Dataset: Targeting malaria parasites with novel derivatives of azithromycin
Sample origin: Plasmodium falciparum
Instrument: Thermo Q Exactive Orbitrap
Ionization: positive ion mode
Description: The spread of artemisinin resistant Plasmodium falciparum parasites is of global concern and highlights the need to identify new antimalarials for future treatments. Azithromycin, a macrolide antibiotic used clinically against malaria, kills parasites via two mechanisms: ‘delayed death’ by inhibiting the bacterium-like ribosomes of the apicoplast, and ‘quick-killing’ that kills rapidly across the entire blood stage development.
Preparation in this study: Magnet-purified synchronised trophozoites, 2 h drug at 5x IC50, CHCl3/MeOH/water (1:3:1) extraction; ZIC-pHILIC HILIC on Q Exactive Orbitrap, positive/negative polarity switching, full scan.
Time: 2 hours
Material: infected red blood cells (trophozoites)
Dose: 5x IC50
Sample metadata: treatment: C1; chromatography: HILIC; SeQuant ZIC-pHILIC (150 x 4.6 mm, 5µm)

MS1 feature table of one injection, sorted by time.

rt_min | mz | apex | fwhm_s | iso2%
13.24 | 274.187 | 1.5e5 | 20 | -
13.24 | 340.190 | 6.2e4 | 10 | -
13.24 | 717.416 | 4.5e4 | 14 | -
13.24 | 100.039 | 2.8e4 | 6 | -
13.26 | 166.053 | 1.4e5 | 5 | -
13.26 | 1094.753 | 3.3e4 | 9 | -
13.26 | 539.848 | 3.1e4 | 8 | -
13.27 | 414.162 | 1.1e5 | 13 | -
13.27 | 132.102 | 2.7e4 | 11 | -
13.27 | 235.117 | 2.6e4 | 18 | -
13.29 | 247.129 | 5.9e4 | 25 | -
13.29 | 156.077 | 3.3e4 | 6 | -
13.29 | 527.886 | 3.0e4 | 18 | -
13.29 | 462.850 | 2.9e4 | 24 | -
13.29 | 130.966 | 2.9e4 | 23 | -
13.29 | 150.113 | 2.6e4 | 15 | -
13.29 | 128.949 | 2.6e4 | 16 | -
13.31 | 340.315 | 4.2e4 | 18 | -
13.31 | 217.155 | 4.2e4 | 5 | -
13.31 | 435.856 | 2.9e4 | 14 | -
13.32 | 340.225 | 6.5e4 | 56 | -
13.32 | 195.065 | 4.8e4 | 17 | -
13.32 | 453.292 | 4.8e4 | 13 | -
13.32 | 718.084 | 4.5e4 | 9 | -
13.32 | 599.402 | 4.3e4 | 15 | -
13.32 | 312.217 | 3.6e4 | 18 | -
13.35 | 217.068 | 8.9e4 | 36 | -
13.35 | 145.142 | 2.6e4 | 16 | -
13.37 | 290.145 | 3.7e4 | 10 | -
13.39 | 268.163 | 7.5e4 | 16 | -
13.39 | 616.176 | 6.3e4 | 25 | -
13.39 | 256.059 | 5.7e4 | 21 | -
13.39 | 342.265 | 4.9e4 | 14 | -
13.39 | 221.117 | 4.5e4 | 5 | -
13.39 | 132.077 | 3.7e4 | 5 | -
13.39 | 147.113 | 3.1e4 | 13 | -
13.40 | 179.107 | 9.2e4 | 53 | -
13.40 | 212.136 | 6.1e4 | 18 | -
13.40 | 347.094 | 5.6e4 | 16 | -
13.40 | 173.128 | 4.4e4 | 5 | -
13.40 | 198.097 | 4.4e4 | 12 | -
13.40 | 180.087 | 4.3e4 | 8 | -
13.42 | 290.171 | 6.0e4 | 12 | -
13.42 | 453.409 | 5.5e4 | 9 | -
13.44 | 239.139 | 1.1e5 | 21 | -
13.44 | 212.062 | 7.7e4 | 20 | -
13.44 | 227.219 | 4.1e4 | 14 | -
13.44 | 227.138 | 3.9e4 | 11 | -
13.44 | 462.349 | 3.7e4 | 13 | -
13.44 | 340.204 | 3.3e4 | 11 | -
13.45 | 236.073 | 8.4e4 | 14 | -
13.45 | 457.270 | 6.2e4 | 5 | -
13.45 | 560.161 | 5.8e4 | 12 | -
13.45 | 173.081 | 4.5e4 | 11 | -
13.45 | 498.402 | 4.0e4 | 7 | -
13.45 | 670.463 | 3.3e4 | 6 | -
13.45 | 146.081 | 3.1e4 | 15 | -
13.47 | 441.200 | 1.2e5 | 10 | -
13.47 | 257.152 | 8.1e4 | 20 | -
13.47 | 193.082 | 5.1e4 | 10 | -
13.47 | 575.489 | 4.6e4 | 6 | -
13.47 | 404.213 | 4.0e4 | 8 | -
13.48 | 200.176 | 9.3e4 | 16 | -
13.48 | 628.472 | 5.1e4 | 6 | -
13.48 | 146.980 | 4.7e4 | 6 | -
13.48 | 505.263 | 4.2e4 | 10 | -
13.48 | 754.445 | 4.2e4 | 8 | -
13.48 | 659.471 | 4.0e4 | 9 | -
13.48 | 502.500 | 4.0e4 | 6 | -
13.50 | 370.052 | 1.4e5 | 13 | -
13.50 | 212.131 | 1.1e5 | 9 | -
13.50 | 392.034 | 8.7e4 | 10 | -
13.50 | 750.571 | 6.1e4 | 12 | -
13.50 | 272.233 | 4.8e4 | 14 | -
13.50 | 796.434 | 4.3e4 | 7 | -
13.50 | 187.144 | 3.9e4 | 7 | -
13.50 | 681.459 | 2.7e4 | 6 | -
13.52 | 876.044 | 1.3e5 | 8 | -
13.52 | 730.061 | 1.0e5 | 5 | -
13.52 | 834.053 | 7.6e4 | 11 | -
13.52 | 617.481 | 6.1e4 | 5 | -
13.52 | 960.025 | 6.0e4 | 6 | -
13.52 | 414.016 | 5.5e4 | 7 | -
13.52 | 814.042 | 5.4e4 | 7 | -
13.52 | 177.087 | 5.4e4 | 7 | -
13.52 | 639.464 | 5.2e4 | 8 | -
13.52 | 252.095 | 5.2e4 | 8 | -
13.52 | 929.027 | 4.6e4 | 7 | -
13.52 | 327.141 | 4.6e4 | 9 | -
13.53 | 384.149 | 8.3e4 | 12 | -
13.53 | 792.563 | 7.5e4 | 6 | -
13.53 | 404.188 | 5.1e4 | 4 | -
13.53 | 128.071 | 4.5e4 | 11 | -
13.53 | 313.114 | 4.3e4 | 10 | -
13.53 | 374.238 | 4.3e4 | 14 | -
13.53 | 283.101 | 4.2e4 | 11 | -
13.55 | 231.140 | 1.7e5 | 11 | -
13.55 | 750.069 | 1.2e5 | 10 | -
13.55 | 235.080 | 1.2e5 | 24 | -
13.55 | 247.140 | 8.9e4 | 11 | -
13.55 | 406.132 | 7.9e4 | 11 | -
13.55 | 239.106 | 7.5e4 | 5 | -
13.55 | 88.076 | 6.2e4 | 15 | -
13.55 | 212.176 | 6.2e4 | 24 | -
13.55 | 193.095 | 4.9e4 | 6 | -
13.55 | 235.634 | 2.9e4 | 7 | -
13.55 | 172.116 | 2.5e4 | 10 | -
13.56 | 212.074 | 1.4e5 | 50 | -
13.56 | 349.119 | 6.5e4 | 7 | -
13.56 | 289.164 | 6.0e4 | 5 | -
13.58 | 104.071 | 1.6e5 | 23 | -
13.58 | 212.078 | 1.2e5 | 46 | -
13.58 | 162.076 | 8.0e4 | 13 | -
13.58 | 212.058 | 7.9e4 | 7 | -
13.58 | 150.027 | 7.8e4 | 11 | -
13.58 | 383.215 | 7.6e4 | 12 | -
13.58 | 779.050 | 7.0e4 | 7 | -
13.60 | 350.075 | 6.8e4 | 13 | -
13.60 | 709.582 | 5.9e4 | 10 | -
13.61 | 1051.626 | 1.1e5 | 10 | -
13.61 | 1165.475 | 9.4e4 | 6 | -
13.61 | 1150.486 | 8.0e4 | 4 | -
13.61 | 171.149 | 6.9e4 | 62 | -
13.61 | 361.208 | 5.4e4 | 10 | -
13.61 | 518.248 | 5.1e4 | 12 | -
13.61 | 90.055 | 5.0e4 | 13 | -
13.61 | 702.496 | 3.0e4 | 8 | -
13.63 | 235.689 | 8.1e4 | 7 | -
13.63 | 431.262 | 2.9e4 | 4 | -
13.64 | 261.119 | 2.1e5 | 14 | -
13.64 | 97.029 | 2.1e5 | 13 | -
13.64 | 708.414 | 1.1e5 | 9 | -
13.64 | 955.762 | 1.0e5 | 7 | -
13.64 | 250.049 | 9.5e4 | 17 | -
13.64 | 136.056 | 9.3e4 | 13 | -
13.64 | 276.196 | 8.8e4 | 69 | -
13.64 | 100.112 | 8.7e4 | 11 | -
13.64 | 97.025 | 8.7e4 | 12 | -
13.64 | 239.128 | 5.9e4 | 30 | -
13.64 | 738.560 | 5.8e4 | 10 | -
13.64 | 694.088 | 3.4e4 | 10 | -
13.64 | 177.055 | 3.1e4 | 7 | -
13.66 | 929.116 | 1.9e5 | 12 | -
13.66 | 921.788 | 1.4e5 | 10 | -
13.66 | 1006.661 | 1.4e5 | 6 | -
13.66 | 956.428 | 1.2e5 | 10 | -
13.66 | 1164.809 | 9.4e4 | 6 | -
13.66 | 1080.102 | 9.1e4 | 10 | -
13.66 | 1157.810 | 9.1e4 | 9 | -
13.66 | 1150.819 | 8.7e4 | 3 | -
13.66 | 914.794 | 7.7e4 | 10 | -
13.66 | 569.193 | 7.6e4 | 6 | -
13.66 | 708.747 | 6.4e4 | 9 | -
13.66 | 1050.876 | 5.8e4 | 7 | -
13.66 | 327.008 | 3.2e4 | 6 | -
13.68 | 767.539 | 1.1e5 | 9 | -
13.68 | 226.180 | 8.4e4 | 12 | -
13.68 | 231.098 | 7.0e4 | 12 | -
13.68 | 693.424 | 5.9e4 | 9 | -
13.68 | 190.107 | 3.4e4 | 14 | -
13.69 | 354.544 | 1.8e5 | 10 | -
13.69 | 370.110 | 1.3e5 | 16 | -
13.69 | 700.753 | 1.1e5 | 10 | -
13.69 | 766.539 | 1.1e5 | 9 | -
13.69 | 332.638 | 1.0e5 | 7 | -
13.69 | 632.288 | 9.0e4 | 9 | -
13.69 | 995.067 | 8.7e4 | 8 | -
13.69 | 124.059 | 7.5e4 | 7 | -
13.69 | 123.051 | 7.1e4 | 9 | -
13.69 | 169.595 | 6.6e4 | 11 | -
13.69 | 353.076 | 6.5e4 | 7 | -
13.69 | 183.065 | 6.0e4 | 10 | -
13.69 | 212.018 | 5.5e4 | 18 | -
13.69 | 760.582 | 5.3e4 | 11 | -
13.69 | 152.057 | 3.3e4 | 18 | -
13.69 | 400.219 | 3.2e4 | 11 | -
13.69 | 147.076 | 2.6e4 | 10 | -
13.71 | 518.294 | 1.5e5 | 7 | -
13.71 | 547.211 | 1.1e5 | 8 | -
13.71 | 654.270 | 1.1e5 | 8 | -
13.71 | 956.095 | 8.9e4 | 11 | -
13.71 | 1109.082 | 6.4e4 | 8 | -
13.71 | 432.221 | 5.8e4 | 11 | -
13.71 | 727.733 | 5.7e4 | 7 | -
13.71 | 398.184 | 5.2e4 | 7 | -
13.71 | 259.650 | 3.0e4 | 11 | -
13.72 | 824.998 | 1.8e5 | 10 | -
13.72 | 1079.604 | 1.2e5 | 10 | -
13.72 | 746.718 | 7.5e4 | 4 | -
13.72 | 881.955 | 7.5e4 | 8 | -
13.72 | 975.080 | 7.2e4 | 8 | -
13.72 | 747.385 | 6.8e4 | 7 | -
13.72 | 148.060 | 6.6e4 | 16 | -
13.72 | 380.112 | 3.0e4 | 13 | -
13.72 | 129.055 | 2.6e4 | 7 | -
13.74 | 823.996 | 1.8e5 | 11 | -
13.74 | 212.134 | 1.4e5 | 10 | -
13.74 | 883.953 | 1.3e5 | 7 | -
13.74 | 212.062 | 1.0e5 | 10 | -
13.74 | 242.075 | 8.3e4 | 4 | -
13.74 | 349.118 | 7.0e4 | 7 | -
13.74 | 340.336 | 5.5e4 | 7 | -
13.74 | 227.217 | 2.9e4 | 7 | -
13.75 | 825.995 | 1.9e5 | 10 | -
13.75 | 795.017 | 1.3e5 | 7 | -
13.75 | 309.129 | 8.4e4 | 14 | -
13.75 | 255.095 | 5.4e4 | 8 | -
13.75 | 682.518 | 5.0e4 | 16 | -
13.75 | 710.081 | 4.5e4 | 15 | -
13.75 | 265.085 | 4.1e4 | 10 | -
13.75 | 294.207 | 4.0e4 | 7 | -
13.77 | 220.093 | 1.8e5 | 11 | -
13.77 | 586.030 | 1.1e5 | 18 | -
13.77 | 200.113 | 1.0e5 | 10 | -
13.77 | 882.957 | 7.6e4 | 7 | -
13.77 | 853.975 | 6.6e4 | 9 | -
13.77 | 326.182 | 5.7e4 | 15 | -
13.77 | 825.498 | 5.2e4 | 6 | -
13.77 | 219.134 | 5.0e4 | 13 | -
13.77 | 196.865 | 5.0e4 | 6 | -
13.77 | 310.176 | 4.9e4 | 7 | -
13.77 | 365.534 | 4.3e4 | 4 | -
13.77 | 394.514 | 3.9e4 | 4 | -
13.77 | 720.979 | 3.7e4 | 5 | -
13.79 | 212.112 | 1.4e5 | 35 | -
13.79 | 797.016 | 6.5e4 | 12 | -
13.79 | 165.076 | 6.5e4 | 11 | -
13.79 | 722.977 | 6.4e4 | 7 | -
13.79 | 147.065 | 5.2e4 | 13 | -
13.79 | 540.409 | 4.6e4 | 6 | -
13.79 | 939.912 | 4.3e4 | 6 | -
13.80 | 178.071 | 6.3e4 | 8 | -
13.80 | 138.906 | 5.7e4 | 13 | -
13.80 | 999.869 | 5.6e4 | 8 | -
13.80 | 453.409 | 5.4e4 | 36 | -
13.80 | 727.931 | 3.9e4 | 6 | -
13.82 | 100.112 | 6.2e4 | 11 | -
13.82 | 260.114 | 4.3e4 | 14 | -
13.84 | 716.020 | 9.6e4 | 25 | -
13.84 | 724.974 | 6.1e4 | 9 | -
13.84 | 340.191 | 5.7e4 | 26 | -
13.84 | 198.862 | 5.3e4 | 10 | -
13.84 | 227.152 | 4.7e4 | 32 | -
13.84 | 218.111 | 3.7e4 | 10 | -
13.85 | 212.129 | 9.5e4 | 8 | -
13.85 | 256.820 | 8.3e4 | 14 | -
13.85 | 381.722 | 5.4e4 | 17 | -
13.85 | 227.131 | 5.0e4 | 6 | -
13.85 | 258.818 | 4.6e4 | 6 | -
13.85 | 254.824 | 4.2e4 | 11 | -
13.85 | 322.107 | 3.5e4 | 16 | -
13.85 | 726.973 | 3.0e4 | 7 | -
13.87 | 247.104 | 8.5e4 | 13 | -
13.87 | 340.225 | 7.0e4 | 25 | -
13.87 | 491.254 | 5.1e4 | 13 | -
13.87 | 314.779 | 3.9e4 | 8 | -
13.87 | 181.999 | 3.6e4 | 12 | -
13.87 | 231.185 | 3.1e4 | 11 | -
13.87 | 215.032 | 2.8e4 | 9 | -
13.87 | 167.053 | 2.6e4 | 9 | -
13.87 | 284.222 | 2.6e4 | 31 | -
13.87 | 104.107 | 2.6e4 | 16 | -
13.88 | 112.087 | 5.1e4 | 16 | -
13.88 | 717.540 | 3.9e4 | 3 | -
13.88 | 495.102 | 3.9e4 | 6 | -
13.88 | 340.717 | 3.9e4 | 7 | -
13.88 | 555.537 | 3.7e4 | 6 | -
13.88 | 177.055 | 3.5e4 | 15 | -
13.88 | 212.174 | 3.3e4 | 11 | -
13.88 | 316.777 | 3.2e4 | 11 | -
13.88 | 277.731 | 2.9e4 | 15 | -
13.90 | 1201.040 | 4.1e4 | 8 | -
13.92 | 347.192 | 4.4e4 | 6 | -
13.92 | 343.005 | 3.7e4 | 24 | -
13.93 | 714.548 | 4.8e4 | 6 | -
13.93 | 270.036 | 4.4e4 | 12 | -
13.93 | 163.595 | 3.4e4 | 9 | -
13.93 | 245.629 | 3.0e4 | 10 | -
13.95 | 490.251 | 1.9e5 | 15 | -
13.95 | 199.169 | 5.1e4 | 14 | -
13.95 | 212.012 | 3.4e4 | 11 | -
13.95 | 183.996 | 3.4e4 | 27 | -
13.95 | 1199.051 | 3.3e4 | 7 | -
13.95 | 345.002 | 2.9e4 | 11 | -
13.95 | 340.092 | 2.8e4 | 10 | -
13.95 | 299.016 | 2.6e4 | 12 | -
13.96 | 375.224 | 1.8e5 | 15 | -
13.96 | 212.116 | 7.7e4 | 7 | -
13.96 | 340.315 | 3.3e4 | 13 | -
13.98 | 715.547 | 3.9e4 | 9 | -
13.98 | 357.282 | 3.8e4 | 14 | -
13.98 | 554.537 | 2.9e4 | 8 | -
13.98 | 114.055 | 2.7e4 | 42 | -
14.00 | 212.056 | 8.5e4 | 10 | -
14.00 | 340.180 | 5.8e4 | 10 | -
14.00 | 302.564 | 5.6e4 | 4 | -
14.00 | 206.048 | 3.3e4 | 23 | -
14.00 | 215.129 | 3.1e4 | 9 | -
14.00 | 698.543 | 3.0e4 | 15 | -
14.01 | 453.277 | 6.0e4 | 16 | -
14.01 | 266.142 | 5.2e4 | 6 | -
14.01 | 875.554 | 4.8e4 | 14 | -
14.01 | 981.072 | 3.1e4 | 9 | -
14.01 | 177.091 | 3.0e4 | 6 | -
14.03 | 291.499 | 9.2e4 | 13 | -
14.03 | 227.213 | 5.6e4 | 20 | -
14.03 | 100.112 | 5.5e4 | 16 | -
14.03 | 716.543 | 4.6e4 | 14 | -
14.03 | 462.350 | 3.9e4 | 6 | -
14.03 | 453.258 | 3.0e4 | 10 | -
14.03 | 151.032 | 2.7e4 | 27 | -
14.03 | 821.069 | 2.6e4 | 7 | -
14.03 | 130.123 | 2.6e4 | 18 | -
14.04 | 133.069 | 9.2e4 | 13 | -
14.04 | 212.177 | 3.2e4 | 13 | -
14.04 | 151.096 | 2.9e4 | 38 | -
14.06 | 332.257 | 3.6e4 | 12 | -
14.06 | 412.138 | 3.2e4 | 12 | -
14.08 | 876.552 | 5.0e4 | 11 | -
14.09 | 327.008 | 4.4e4 | 7 | -
14.09 | 392.287 | 3.2e4 | 23 | -
14.09 | 738.622 | 3.1e4 | 12 | -
14.09 | 599.403 | 2.9e4 | 32 | -
14.11 | 437.247 | 1.1e5 | 22 | -
14.11 | 291.834 | 4.9e4 | 9 | -
14.11 | 326.281 | 3.3e4 | 15 | -
14.11 | 150.112 | 2.6e4 | 29 | -
14.13 | 720.016 | 1.2e5 | 34 | -
14.13 | 212.135 | 6.2e4 | 12 | -
14.13 | 340.339 | 4.5e4 | 12 | -
14.13 | 872.567 | 4.4e4 | 6 | 103
14.13 | 227.219 | 4.4e4 | 6 | -
14.13 | 227.138 | 4.1e4 | 8 | -
14.13 | 724.014 | 3.9e4 | 21 | -
14.14 | 718.017 | 1.3e5 | 40 | -
14.14 | 342.044 | 7.1e4 | 21 | -
14.14 | 877.549 | 5.4e4 | 7 | -
14.14 | 86.060 | 4.2e4 | 6 | -
14.14 | 1111.589 | 3.2e4 | 9 | -
14.16 | 296.171 | 1.2e5 | 16 | -
14.16 | 128.070 | 3.8e4 | 11 | -
14.17 | 444.056 | 1.7e5 | 21 | -
14.17 | 181.037 | 3.8e4 | 27 | -
14.19 | 220.082 | 1.3e5 | 12 | -
14.19 | 179.040 | 1.1e5 | 27 | -
14.19 | 1200.078 | 9.4e4 | 12 | -
14.19 | 391.053 | 7.6e4 | 21 | -
14.19 | 490.099 | 6.8e4 | 7 | -
14.19 | 1197.072 | 6.3e4 | 18 | -
14.19 | 495.063 | 5.9e4 | 10 | -
14.19 | 1199.065 | 4.8e4 | 11 | -
14.19 | 133.061 | 3.9e4 | 22 | -
14.21 | 501.053 | 1.6e5 | 21 | -
14.21 | 497.058 | 1.5e5 | 20 | -
14.21 | 871.075 | 6.4e4 | 20 | -
14.21 | 173.081 | 3.9e4 | 10 | -
14.22 | 499.055 | 1.9e5 | 22 | -
14.22 | 340.046 | 1.6e5 | 27 | -
14.22 | 148.589 | 1.5e5 | 13 | -
14.22 | 552.059 | 1.4e5 | 25 | -
14.22 | 710.070 | 1.4e5 | 24 | -
14.22 | 874.071 | 1.4e5 | 18 | -
14.22 | 503.052 | 8.3e4 | 10 | -
14.22 | 323.164 | 6.6e4 | 8 | -
14.22 | 442.059 | 6.5e4 | 9 | -
14.22 | 395.047 | 4.0e4 | 11 | -
14.22 | 389.056 | 4.0e4 | 14 | -
14.24 | 180.087 | 2.1e5 | 14 | -
14.24 | 338.050 | 2.0e5 | 29 | -
14.24 | 446.053 | 1.9e5 | 20 | -
14.24 | 721.055 | 1.8e5 | 21 | -
14.24 | 355.659 | 1.3e5 | 9 | -
14.24 | 448.050 | 1.2e5 | 21 | -
14.24 | 665.099 | 1.0e5 | 13 | -
14.24 | 393.050 | 7.8e4 | 20 | -
14.24 | 177.100 | 7.2e4 | 4 | -
14.24 | 1202.073 | 6.1e4 | 7 | -
14.24 | 660.063 | 5.4e4 | 7 | -
14.24 | 1113.585 | 4.7e4 | 9 | -
14.25 | 1198.086 | 1.8e5 | 21 | -
14.25 | 1190.096 | 1.4e5 | 19 | -
14.25 | 333.053 | 1.4e5 | 10 | -
14.25 | 553.059 | 1.1e5 | 22 | -
14.25 | 550.064 | 9.3e4 | 13 | -
14.25 | 710.309 | 8.7e4 | 9 | -
14.25 | 658.066 | 5.3e4 | 13 | -
14.25 | 450.048 | 5.2e4 | 12 | -
14.25 | 179.055 | 5.2e4 | 9 | -
14.25 | 723.051 | 4.9e4 | 15 | -
14.27 | 233.059 | 1.7e5 | 13 | -
14.27 | 1200.081 | 8.9e4 | 24 | -
14.27 | 722.015 | 6.7e4 | 35 | -
14.27 | 283.050 | 6.2e4 | 15 | -
14.27 | 1188.096 | 5.7e4 | 9 | -
14.27 | 88.076 | 4.5e4 | 9 | -
14.27 | 245.059 | 4.3e4 | 13 | -
14.28 | 308.061 | 2.1e5 | 11 | -
14.28 | 291.064 | 1.3e5 | 15 | -
14.28 | 308.043 | 1.1e5 | 15 | -
14.28 | 336.053 | 1.1e5 | 24 | -
